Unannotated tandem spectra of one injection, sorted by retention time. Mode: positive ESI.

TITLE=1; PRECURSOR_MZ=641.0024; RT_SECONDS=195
m/z	intensità
250.923	32
255.046	30
297.988	29
309.004	26
332.868	33
361.317	27
387.196	33
408.873	27
415.010	26
447.834	29
457.979	26
458.818	32
466.824	26
478.975	27
480.770	38
492.778	30
498.394	30
523.795	31
526.901	26
561.999	26
578.774	37
582.021	61
597.902	26
602.021	100
602.124	29
603.035	27
606.209	29
616.722	26

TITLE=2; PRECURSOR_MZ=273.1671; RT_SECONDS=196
m/z	intensità
119.000	13
133.105	13
134.944	10
145.043	16
151.105	11
166.994	10
170.951	16
198.930	31
200.950	12
201.951	10
203.029	10
203.142	17
210.918	10
215.899	12
216.940	24
220.885	10
221.935	10
226.896	10
229.928	10
230.084	11
233.906	10
233.927	17
234.951	100
239.930	26
242.923	11
252.957	18
258.960	13
260.907	11

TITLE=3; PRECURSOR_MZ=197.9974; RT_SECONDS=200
m/z	intensità
84.075	8
106.067	18
116.973	9
120.953	9
122.947	29
123.961	12
124.997	10
130.027	11
133.027	12
134.942	8
138.956	19
140.959	41
155.168	10
156.964	50
157.016	9
158.971	31
160.949	9
161.060	9
168.083	13
174.974	100
175.981	13
176.950	10
176.978	57
185.015	9
186.937	12
189.208	9
192.948	9
194.988	15

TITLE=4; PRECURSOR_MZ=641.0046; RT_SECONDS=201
m/z	intensità
167.015	18
210.979	15
297.992	23
326.936	16
329.002	18
362.887	15
417.833	18
420.862	17
428.328	17
439.339	18
444.311	16
445.758	16
460.795	16
475.796	17
478.232	21
484.748	23
484.792	20
486.869	16
492.068	15
502.713	16
519.290	18
521.753	17
524.767	16
541.997	16
602.023	100
603.038	18
619.952	22
638.954	16

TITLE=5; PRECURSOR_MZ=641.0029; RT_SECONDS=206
m/z	intensità
84.042	39
90.974	38
321.010	38
327.126	32
351.958	35
353.867	32
371.757	34
414.924	46
422.445	32
427.840	32
436.838	32
451.839	32
457.239	42
457.821	42
462.859	43
471.797	32
479.506	36
486.825	38
487.080	35
505.931	35
516.765	36
518.782	36
522.770	41
525.752	31
536.269	36
602.011	100
603.021	48
622.035	53

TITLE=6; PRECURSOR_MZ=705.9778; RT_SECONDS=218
m/z	intensità
102.055	10
119.031	10
155.000	9
228.137	10
240.756	9
337.114	11
409.106	13
409.685	10
420.022	9
447.863	9
453.091	10
487.786	11
510.795	10
525.808	13
547.775	10
550.178	9
551.074	11
554.715	10
574.693	13
602.019	27
603.033	15
622.021	16
644.011	100
645.014	19
678.729	10
685.991	10
701.661	13
705.971	18

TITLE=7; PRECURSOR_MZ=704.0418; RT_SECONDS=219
m/z	intensità
84.958	12
112.055	12
201.084	10
278.125	10
310.187	11
368.243	15
391.361	10
445.985	10
453.476	12
466.733	10
489.425	10
506.853	10
510.619	10
537.158	12
539.751	11
561.751	10
570.752	10
574.283	11
587.906	11
589.773	10
590.411	10
602.020	24
603.325	13
610.750	10
642.728	10
644.009	100
645.022	27
701.013	11

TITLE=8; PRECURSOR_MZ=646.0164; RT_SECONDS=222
m/z	intensità
241.127	11
318.891	11
336.881	9
355.942	12
381.871	11
418.870	9
436.473	10
441.325	12
441.913	10
490.768	11
502.138	10
511.446	10
517.271	10
524.856	12
532.455	9
532.781	12
534.113	11
538.232	11
550.836	10
552.372	9
562.746	9
593.836	10
609.755	12
620.744	11
622.026	13
642.955	15
644.008	100
644.091	9

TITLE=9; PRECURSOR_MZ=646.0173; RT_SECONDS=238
m/z	intensità
174.977	12
230.123	13
231.096	11
266.185	13
290.934	10
302.902	12
328.192	11
349.159	11
352.929	10
367.850	14
417.833	12
421.845	11
426.164	15
453.231	13
456.721	10
468.849	11
474.816	11
488.735	12
488.867	13
489.245	10
490.160	13
505.967	11
509.807	10
533.717	11
540.217	10
575.255	11
622.029	10
644.009	100

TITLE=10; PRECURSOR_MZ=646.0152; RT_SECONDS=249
m/z	intensità
126.050	13
342.704	12
357.406	10
386.871	12
387.849	12
415.958	14
424.327	11
425.819	12
428.860	11
437.212	12
437.391	11
460.970	11
466.287	11
468.939	10
470.507	12
478.040	14
493.493	16
495.810	16
507.224	11
519.394	13
524.740	13
532.918	11
536.104	14
536.495	12
547.775	13
550.799	10
580.756	14
644.010	100

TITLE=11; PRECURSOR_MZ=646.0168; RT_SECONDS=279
m/z	intensità
84.046	13
89.073	17
164.925	12
184.029	11
231.105	12
296.138	11
325.191	12
400.224	12
405.863	11
428.375	13
431.780	12
446.808	11
449.763	12
458.094	12
475.809	11
488.186	13
490.768	11
490.803	12
498.874	11
506.057	16
519.503	15
541.290	13
557.768	12
572.759	11
573.321	12
582.142	11
622.024	17
644.008	100

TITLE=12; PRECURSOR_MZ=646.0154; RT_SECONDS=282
m/z	intensità
86.096	10
197.048	9
287.162	9
297.162	9
320.157	9
325.245	9
379.846	11
392.852	10
406.817	9
422.858	9
428.169	9
470.132	9
490.279	8
495.739	10
510.774	10
516.670	9
531.295	9
533.437	9
543.934	10
551.438	13
556.224	9
567.912	8
597.421	9
604.043	9
605.236	10
622.036	10
624.782	9
644.007	100

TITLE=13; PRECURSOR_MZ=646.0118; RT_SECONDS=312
m/z	intensità
84.083	15
120.079	20
173.052	12
174.129	11
179.109	12
190.120	11
277.115	12
297.117	12
309.078	12
367.892	11
371.251	12
404.835	12
410.805	12
424.831	11
433.393	13
463.805	11
467.309	12
499.509	15
540.781	15
547.124	12
548.795	12
570.948	11
579.751	11
590.778	12
615.885	14
644.013	100
644.079	28
646.012	12

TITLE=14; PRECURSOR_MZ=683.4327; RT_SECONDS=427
m/z	intensità
135.000	2
169.103	3
234.950	2
331.177	2
345.239	2
355.072	2
361.197	2
362.870	2
387.842	2
391.342	2
403.233	2
409.842	2
421.286	2
432.834	2
457.826	2
461.342	2
484.784	2
490.799	2
493.180	2
517.159	2
525.802	2
559.751	2
584.451	2
597.333	4
631.704	2
661.624	3
677.917	2
683.434	100

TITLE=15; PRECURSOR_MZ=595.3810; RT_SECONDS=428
m/z	intensità
127.039	1
140.042	1
149.020	2
156.079	1
184.098	1
199.091	2
217.090	1
230.115	1
246.107	1
259.112	1
287.139	1
321.214	1
329.984	2
331.883	1
352.112	1
357.233	1
374.295	1
390.344	1
411.845	2
415.512	1
432.801	1
445.805	1
449.173	1
458.835	1
469.228	1
491.801	2
547.817	1
595.379	100

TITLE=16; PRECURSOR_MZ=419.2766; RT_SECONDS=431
m/z	intensità
98.032	8
132.089	7
141.006	7
155.066	8
171.060	8
191.039	8
209.101	7
226.986	8
235.151	8
282.111	7
289.992	9
293.131	8
294.952	7
307.148	9
314.875	7
321.208	22
322.208	7
325.109	8
328.379	9
336.188	7
337.889	7
339.220	40
340.215	13
357.228	16
369.006	7
375.176	7
375.238	11
419.277	100

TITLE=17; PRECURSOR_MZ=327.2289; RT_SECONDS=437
m/z	intensità
107.082	8
129.068	8
144.921	7
151.068	10
159.111	8
163.148	8
171.086	7
179.016	8
193.100	10
200.051	9
200.963	10
204.976	8
207.054	7
212.922	9
213.096	13
214.089	8
216.092	12
230.130	10
247.250	9
255.161	7
257.146	8
268.894	9
279.148	9
285.047	8
299.191	9
321.189	7
325.211	15
327.229	100

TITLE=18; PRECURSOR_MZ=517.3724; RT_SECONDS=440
m/z	intensità
147.087	9
209.052	10
251.106	8
278.895	9
293.231	8
297.159	9
303.207	9
312.200	8
321.207	8
321.232	8
322.230	8
323.234	10
328.751	8
345.236	8
359.107	8
359.891	9
379.196	9
406.838	10
422.839	9
428.852	9
434.271	8
440.240	8
444.392	11
452.796	8
480.487	8
499.096	9
510.921	8
517.370	100

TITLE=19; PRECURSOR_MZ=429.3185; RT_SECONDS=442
m/z	intensità
137.063	8
152.899	8
155.979	8
186.052	8
187.070	8
197.018	8
200.774	8
211.055	8
226.947	8
229.889	8
240.143	8
251.078	8
259.162	8
263.910	8
269.050	8
290.883	10
309.211	8
312.189	8
321.211	8
324.327	9
339.221	12
340.222	12
343.216	13
354.829	10
358.862	8
382.217	8
400.360	8
429.320	100

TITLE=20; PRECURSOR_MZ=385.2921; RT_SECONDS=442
m/z	intensità
103.102	6
137.133	6
153.073	6
217.233	6
225.097	8
226.059	6
268.969	6
269.941	7
271.993	7
285.974	7
306.236	7
307.173	6
311.196	9
324.325	13
325.315	6
327.223	6
337.198	6
338.212	6
339.217	13
344.868	6
346.235	5
348.859	5
353.243	5
355.217	6
361.272	6
373.214	5
383.197	5
385.290	100

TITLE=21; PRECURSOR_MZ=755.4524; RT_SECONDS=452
m/z	intensità
136.060	15
219.004	13
265.113	15
292.221	13
324.887	17
344.240	11
352.108	14
425.155	11
430.845	12
431.099	11
438.190	11
447.195	12
447.822	15
463.779	12
473.125	12
478.776	11
493.843	11
496.754	11
510.777	15
521.576	12
529.757	11
551.196	11
598.802	12
617.766	11
630.720	11
644.009	11
654.037	12
755.453	100

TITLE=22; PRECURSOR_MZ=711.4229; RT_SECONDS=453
m/z	intensità
217.102	7
222.184	9
291.161	9
300.897	8
319.197	7
325.213	8
337.206	8
343.212	7
345.224	7
348.929	7
354.219	8
381.172	8
390.862	14
410.873	7
414.848	7
428.841	8
440.974	7
442.319	6
450.856	7
458.801	7
472.813	6
474.765	8
510.791	7
579.847	7
603.916	8
638.025	9
707.456	7
711.426	100

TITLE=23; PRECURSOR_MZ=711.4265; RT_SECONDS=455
m/z	intensità
137.096	7
141.011	8
195.072	6
282.058	6
304.898	7
305.204	7
339.239	7
342.888	8
382.804	7
392.200	7
395.324	6
432.309	8
438.785	8
440.958	7
450.822	7
485.025	8
504.757	8
511.941	8
513.278	9
515.808	9
520.786	8
522.353	7
538.819	7
578.125	6
619.349	7
625.310	11
644.741	8
711.428	100

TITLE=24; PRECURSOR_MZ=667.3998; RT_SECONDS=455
m/z	intensità
108.949	9
158.960	6
161.128	7
165.125	6
236.901	7
287.105	7
292.241	8
301.137	8
315.069	7
355.216	7
361.212	6
366.981	6
371.213	6
396.115	6
415.245	6
443.985	8
450.333	6
451.958	6
484.802	6
528.175	7
564.204	6
567.425	8
572.765	6
598.107	7
622.027	7
650.681	6
665.462	7
667.399	100

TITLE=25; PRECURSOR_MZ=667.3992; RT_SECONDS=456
m/z	intensità
134.997	9
177.108	8
243.094	11
256.029	8
317.204	8
322.880	7
327.130	11
354.234	8
358.218	12
407.873	7
412.406	9
418.858	8
420.830	8
423.264	8
434.776	8
483.794	8
488.797	9
514.779	9
557.130	8
590.431	10
590.735	8
622.029	14
637.403	8
657.825	8
663.527	8
664.482	8
665.239	8
667.406	100

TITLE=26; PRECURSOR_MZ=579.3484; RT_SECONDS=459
m/z	intensità
69.057	6
128.949	7
158.961	6
179.149	6
235.947	7
236.024	5
240.913	6
243.082	6
245.097	7
255.231	7
272.951	6
299.126	5
311.250	7
312.896	5
323.187	6
331.148	6
333.177	6
350.867	12
354.365	6
373.277	5
391.267	5
399.911	5
411.289	5
454.211	5
493.237	5
504.310	6
577.416	9
579.351	100

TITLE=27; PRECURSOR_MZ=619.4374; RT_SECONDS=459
m/z	intensità
125.992	10
248.915	6
269.937	9
289.944	7
290.930	5
291.938	5
309.950	8
311.950	10
331.954	11
332.940	5
336.948	5
349.962	6
351.960	9
354.944	6
393.970	28
413.977	14
415.974	19
455.989	15
457.978	13
475.997	27
477.989	59
478.985	7
540.005	100
541.010	8
558.014	43
559.023	7
602.022	6
619.435	25

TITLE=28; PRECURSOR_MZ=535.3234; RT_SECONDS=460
m/z	intensità
155.065	6
163.001	7
181.091	7
182.901	6
183.154	7
213.014	8
222.136	6
222.902	6
243.072	7
252.909	6
262.916	9
285.168	6
303.180	6
311.305	6
344.038	6
350.897	6
360.868	8
362.865	6
369.159	8
382.070	6
421.095	6
433.939	7
465.262	6
474.795	6
480.988	6
532.388	11
533.394	10
535.325	100

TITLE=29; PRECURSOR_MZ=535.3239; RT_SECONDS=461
m/z	intensità
140.044	7
157.069	6
163.857	5
217.058	7
224.004	5
248.207	7
262.900	6
266.172	6
267.165	5
274.181	6
285.173	13
294.110	5
303.183	33
303.230	7
304.182	9
310.169	5
340.202	6
346.935	5
347.164	6
370.191	6
440.290	7
480.334	6
499.358	6
514.076	5
532.388	25
533.286	5
533.398	8
535.321	100

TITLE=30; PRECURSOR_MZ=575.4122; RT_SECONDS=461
m/z	intensità
133.094	5
168.021	7
177.106	6
246.909	5
254.936	6
267.161	16
285.108	5
285.173	19
300.851	6
301.134	5
303.186	29
304.180	6
311.202	6
311.266	6
321.191	6
321.278	6
345.163	6
345.241	6
347.961	6
365.201	5
396.206	6
397.953	7
474.306	6
496.758	6
502.116	6
535.350	5
573.383	6
575.411	100

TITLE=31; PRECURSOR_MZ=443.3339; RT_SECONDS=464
m/z	intensità
82.947	7
121.098	7
172.992	5
187.073	7
192.976	5
202.044	7
203.077	5
219.136	6
240.917	5
257.111	7
267.169	5
272.889	5
273.168	6
285.171	5
309.054	6
326.908	5
329.046	6
332.213	5
335.161	5
347.227	5
348.195	5
355.226	6
358.885	6
405.203	6
410.829	5
428.140	6
435.523	6
443.335	100

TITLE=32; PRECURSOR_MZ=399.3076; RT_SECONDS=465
m/z	intensità
62.996	7
115.962	8
120.967	9
131.092	7
175.025	9
180.020	8
214.907	7
228.114	9
262.111	7
264.114	10
266.909	10
267.865	11
279.001	8
282.903	9
294.877	8
296.826	9
297.214	8
298.909	7
303.193	8
304.183	7
305.034	7
308.987	8
336.279	7
339.231	10
358.248	7
376.853	7
380.319	12
399.309	100

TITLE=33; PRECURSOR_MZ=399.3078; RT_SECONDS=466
m/z	intensità
118.966	7
135.118	7
142.127	7
145.103	7
149.129	7
161.058	8
162.134	10
207.220	8
238.876	6
254.983	8
263.181	8
281.191	7
291.935	6
292.891	9
292.942	8
305.207	8
311.951	8
315.150	8
319.993	8
333.958	7
338.884	9
343.242	9
353.243	7
377.232	7
378.321	7
391.110	8
397.228	7
399.306	100

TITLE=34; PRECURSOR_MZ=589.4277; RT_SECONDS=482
m/z	intensità
154.963	8
186.147	10
218.930	9
223.175	7
256.923	8
264.104	8
281.137	7
295.079	10
295.195	8
301.139	7
305.242	8
312.270	8
314.184	6
314.212	7
314.889	9
315.191	8
319.260	7
375.804	9
381.196	8
399.247	8
442.876	7
473.860	7
487.168	7
491.315	7
532.763	7
584.077	8
586.804	10
589.426	100

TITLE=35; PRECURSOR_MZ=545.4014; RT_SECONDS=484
m/z	intensità
111.080	10
123.112	9
164.915	9
181.051	12
195.014	8
200.884	9
203.065	9
215.152	9
230.127	8
233.073	9
244.043	11
248.119	9
254.212	9
273.188	9
293.204	10
301.054	8
314.216	8
322.866	9
343.231	9
345.873	9
352.854	8
363.206	8
371.052	8
373.228	8
472.014	9
481.782	9
525.142	9
545.404	100

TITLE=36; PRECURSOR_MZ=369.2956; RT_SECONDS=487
m/z	intensità
106.084	8
136.053	8
161.972	9
162.999	9
172.943	8
185.094	9
212.913	10
215.182	9
222.914	9
226.169	13
227.064	9
231.166	11
233.077	11
245.110	9
246.297	12
249.936	10
260.194	11
274.030	8
275.173	10
285.167	9
288.154	9
297.989	8
302.204	9
324.324	30
327.231	19
341.256	11
351.158	9
369.298	100

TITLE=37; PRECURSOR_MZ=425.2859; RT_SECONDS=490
m/z	intensità
164.921	7
171.141	7
178.060	9
186.997	8
214.098	8
215.768	7
222.908	11
240.920	6
255.155	9
289.143	7
291.192	7
297.176	7
308.910	7
311.193	8
313.211	8
323.220	7
339.869	6
342.829	7
346.221	9
357.230	8
358.147	6
371.168	9
381.254	6
393.189	7
397.216	7
398.485	6
415.800	7
425.287	100

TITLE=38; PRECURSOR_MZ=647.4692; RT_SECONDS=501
m/z	intensità
102.856	8
173.047	6
202.044	6
210.951	7
219.080	6
240.923	13
301.212	11
321.246	7
323.244	6
325.184	6
325.217	7
327.166	9
327.231	11
329.167	7
352.948	6
441.208	8
458.243	6
513.391	6
514.148	5
527.056	6
580.052	7
619.413	5
638.040	6
644.011	7
645.032	7
645.457	6
645.796	6
647.470	100

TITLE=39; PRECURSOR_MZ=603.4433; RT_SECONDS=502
m/z	intensità
97.027	5
158.860	5
174.042	5
233.016	5
239.055	5
241.000	5
262.961	4
273.083	4
292.088	5
299.724	4
301.216	4
320.883	5
343.228	6
345.231	16
346.241	8
387.666	5
392.152	5
401.276	4
401.960	4
402.848	6
441.166	8
448.457	6
509.744	5
539.206	7
548.243	5
601.320	5
601.412	5
603.442	100

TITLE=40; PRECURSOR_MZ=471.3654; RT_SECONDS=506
m/z	intensità
80.944	4
82.943	7
97.967	5
127.117	6
146.067	5
151.109	5
189.042	5
209.078	4
218.930	5
240.917	5
264.198	4
276.193	5
286.846	5
287.169	4
299.865	4
300.892	4
308.139	4
331.119	4
341.179	4
343.824	4
353.168	4
357.233	5
380.257	5
428.177	4
440.081	4
469.345	4
469.766	4
471.364	100

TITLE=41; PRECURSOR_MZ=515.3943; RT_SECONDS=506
m/z	intensità
82.945	9
196.920	8
235.130	9
243.091	8
245.072	10
246.175	9
256.086	10
256.258	12
256.286	8
264.886	8
269.047	11
270.108	10
274.273	8
279.154	8
293.153	8
301.144	9
333.279	10
344.875	9
355.260	8
359.273	9
377.301	9
379.296	9
447.258	8
468.273	9
471.310	9
501.079	8
513.467	9
515.393	100

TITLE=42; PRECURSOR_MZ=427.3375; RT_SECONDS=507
m/z	intensità
71.023	5
115.074	7
145.000	6
147.090	6
155.042	5
158.959	6
170.190	6
201.166	6
209.144	6
241.915	5
243.131	6
262.997	5
267.920	8
270.114	5
272.082	5
288.086	7
289.285	7
295.198	6
309.288	5
324.316	9
335.241	7
339.155	6
360.283	5
381.260	10
383.201	6
390.191	6
425.196	5
427.338	100

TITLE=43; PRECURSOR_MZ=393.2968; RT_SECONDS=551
m/z	intensità
96.919	11
113.131	9
119.965	9
120.993	10
121.033	12
134.096	13
135.041	9
142.996	10
143.996	9
148.121	14
149.025	100
150.027	28
150.052	10
151.004	9
151.032	10
159.003	11
178.049	10
179.053	11
189.006	10
191.108	9
224.085	9
230.124	12
267.192	10
282.181	17
349.163	11
375.180	10
391.337	9
393.295	64

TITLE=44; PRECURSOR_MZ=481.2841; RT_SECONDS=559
m/z	intensità
71.043	9
84.910	10
122.058	11
150.097	9
157.041	9
159.116	11
184.890	11
200.938	10
210.186	10
222.041	11
240.266	12
240.926	11
241.914	8
266.117	8
313.166	9
315.203	10
316.302	9
343.135	11
343.224	14
344.225	9
345.231	12
349.200	11
379.277	9
393.295	10
447.317	9
464.212	11
478.308	10
481.281	100

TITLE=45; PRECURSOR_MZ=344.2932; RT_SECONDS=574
m/z	intensità
90.976	10
111.083	8
118.970	7
161.128	9
170.071	5
179.080	7
184.892	6
191.141	7
226.247	7
228.195	6
230.154	7
253.158	7
256.121	5
273.172	8
275.229	8
288.224	6
298.188	8
300.072	9
301.147	14
313.117	5
328.263	15
329.035	7
329.275	6
340.892	8
342.075	6
342.369	9
342.395	8
344.295	100

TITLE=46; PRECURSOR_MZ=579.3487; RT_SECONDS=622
m/z	intensità
67.089	10
90.987	8
142.932	8
201.860	8
213.020	8
221.015	8
265.184	9
271.148	8
282.095	7
284.219	8
310.972	9
327.163	8
327.229	11
328.226	7
343.219	7
346.879	7
352.272	10
361.166	10
368.186	7
375.219	7
384.252	7
441.312	10
445.142	9
453.223	8
453.794	7
507.243	8
576.419	11
579.346	100

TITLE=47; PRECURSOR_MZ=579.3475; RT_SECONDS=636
m/z	intensità
100.074	10
140.066	9
148.991	7
184.885	7
204.027	8
229.795	7
261.008	9
275.852	9
284.947	9
285.074	9
312.699	9
325.167	10
327.225	12
344.997	8
368.655	8
373.234	12
410.986	9
440.111	7
445.164	8
465.386	8
479.289	9
487.098	13
488.780	7
505.811	7
535.336	7
541.147	8
577.403	7
579.350	100

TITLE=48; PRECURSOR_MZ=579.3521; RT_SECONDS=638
m/z	intensità
136.025	10
158.998	10
181.956	9
190.899	10
214.989	9
243.100	11
245.066	9
263.116	9
273.010	13
275.054	8
299.187	10
309.029	11
327.233	9
328.239	8
330.881	12
341.135	15
357.166	8
364.093	12
373.230	10
374.235	16
408.427	9
454.184	10
455.358	9
520.097	9
523.207	8
577.309	9
577.422	8
579.349	100

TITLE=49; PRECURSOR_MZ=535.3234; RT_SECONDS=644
m/z	intensità
90.976	13
123.113	15
162.995	13
183.068	11
184.894	13
189.009	11
190.905	14
201.895	11
209.084	11
233.006	12
249.788	11
264.990	11
269.080	12
287.109	12
290.103	13
301.137	12
321.061	12
328.250	12
331.022	12
351.229	13
356.258	11
360.337	14
394.258	11
396.428	17
401.196	12
405.889	11
425.045	12
535.323	100

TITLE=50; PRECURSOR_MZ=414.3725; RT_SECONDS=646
m/z	intensità
119.079	8
121.100	8
123.115	6
135.002	7
174.993	7
177.016	7
189.020	8
190.993	10
213.125	7
233.153	8
241.032	7
247.106	6
249.000	7
272.200	8
274.103	6
299.198	6
301.177	7
323.202	7
325.211	11
327.224	8
338.105	8
344.232	7
371.287	8
373.200	7
385.970	7
398.341	6
412.252	6
414.372	100

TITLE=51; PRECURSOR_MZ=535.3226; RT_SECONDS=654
m/z	intensità
129.057	13
163.000	14
178.907	14
189.012	11
227.139	13
241.053	12
249.936	12
284.903	17
287.156	11
313.698	11
320.862	12
340.104	11
341.186	14
343.224	12
350.316	13
354.226	12
356.310	12
391.232	11
399.164	12
409.183	12
417.204	11
421.164	11
461.377	12
490.275	11
521.340	11
532.456	14
533.404	13
535.324	100

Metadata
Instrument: maXis
This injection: run type: blank; method: C18 reverse phase, positive ESI LC-MS/MS
